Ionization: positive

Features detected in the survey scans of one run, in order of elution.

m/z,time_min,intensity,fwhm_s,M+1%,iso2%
231.910,0.07,5.6e3,2,-,-
272.936,0.07,5.2e3,4,-,-
255.013,0.07,3.8e3,3,-,-
146.975,0.07,3.4e3,14,-,-
230.893,0.08,3.3e3,3,-,-
279.096,0.09,6.9e3,5,-,-
236.999,0.09,5.1e3,4,-,-
239.969,0.10,3.4e3,3,-,-
230.889,0.11,3.6e3,14,-,-
126.990,0.13,4.4e3,14,-,-
167.549,0.15,3.6e3,16,-,-
216.089,0.15,3.1e3,4,-,-
236.999,0.17,4.4e3,4,-,-
218.974,0.18,4.4e3,8,-,-
257.975,0.18,6.6e3,3,-,-
255.945,0.19,8.8e3,8,-,-
126.994,0.19,4.0e3,4,-,-
272.936,0.19,5.1e3,3,-,-
218.977,0.21,4.1e3,3,-,-
237.002,0.22,4.2e3,3,-,-
216.086,0.23,3.2e3,6,-,-
272.936,0.26,4.9e3,3,-,-
236.999,0.26,4.1e3,3,-,-
232.927,0.26,6.2e3,13,-,-
289.928,0.27,4.8e3,17,-,-
365.282,0.27,3.4e3,2,-,-
295.120,0.27,1.6e4,3,14,61
305.149,0.27,9.2e3,3,13,44
220.023,0.27,6.4e3,15,-,-
301.115,0.27,3.1e3,1,-,-
322.141,0.27,3.1e3,2,-,-
267.143,0.29,9.6e3,2,-,-
257.979,0.30,1.7e4,2,-,-
255.942,0.30,1.1e4,2,-,-
293.120,0.30,6.1e3,2,-,-
126.998,0.30,8.9e3,2,-,-
168.024,0.30,7.7e3,2,-,-
145.007,0.30,7.5e3,2,-,-
188.056,0.30,5.4e3,1,-,-
186.035,0.30,5.2e3,2,-,-
189.052,0.30,3.8e3,1,-,-
182.093,0.30,3.4e3,2,-,-
177.572,0.30,3.2e3,2,-,-
169.045,0.31,1.6e4,1,-,-
146.028,0.31,1.6e4,2,-,-
225.988,0.31,1.6e4,1,-,-
224.989,0.31,1.5e4,2,-,-
198.941,0.31,1.5e4,2,-,-
239.966,0.31,1.4e4,2,-,-
171.100,0.31,1.2e4,2,20,-
124.040,0.31,9.4e3,2,-,-
262.007,0.31,9.4e3,1,-,-
323.093,0.31,8.1e3,2,-,-
125.036,0.31,7.3e3,2,-,-
168.566,0.31,7.1e3,2,-,-
300.075,0.31,6.5e3,2,-,-
341.107,0.31,6.5e3,2,-,-
216.950,0.31,5.7e3,2,-,-
159.559,0.31,5.0e3,2,-,-
256.954,0.31,4.2e3,2,-,-
210.596,0.31,3.7e3,1,-,-
206.620,0.31,3.5e3,2,-,-
83.014,0.31,3.5e3,1,-,-
204.134,0.31,1.7e4,1,-,-
342.104,0.31,8.0e3,1,-,-
398.215,0.31,6.6e3,2,-,-
73.531,0.31,5.5e3,2,-,-
298.187,0.31,3.6e3,1,-,-
237.071,0.32,2.2e4,1,-,-
337.170,0.32,2.2e4,1,-,-
299.041,0.32,1.5e4,1,-,-
309.165,0.32,8.3e3,1,-,-
185.113,0.32,4.2e3,2,-,-
421.136,0.32,1.5e4,1,-,-
524.996,0.32,1.4e4,1,-,-
337.009,0.32,9.9e3,1,-,-
472.985,0.32,9.2e3,1,-,-
390.025,0.32,6.2e3,1,-,-
262.140,0.32,5.2e3,2,-,-
304.897,0.33,2.1e4,1,-,-
189.159,0.33,2.1e4,1,-,-
375.142,0.33,1.9e4,1,-,-
595.079,0.33,1.7e4,1,-,-
320.870,0.33,1.7e4,1,-,-
531.020,0.33,1.7e4,1,-,-
291.013,0.33,1.6e4,1,-,-
614.980,0.33,1.4e4,1,-,-
426.993,0.33,1.4e4,1,-,-
411.017,0.33,1.3e4,1,-,-
178.058,0.33,1.2e4,2,-,-
463.033,0.33,1.1e4,1,-,-
564.965,0.33,8.9e3,1,-,-
556.952,0.33,8.2e3,1,-,-
440.873,0.33,7.8e3,1,-,-
424.896,0.33,6.2e3,1,-,-
599.007,0.33,5.7e3,1,-,-
630.954,0.33,1.9e4,1,-,-
326.889,0.33,1.7e4,1,-,-
750.793,0.33,1.6e4,1,-,-
276.872,0.33,1.6e4,1,-,-
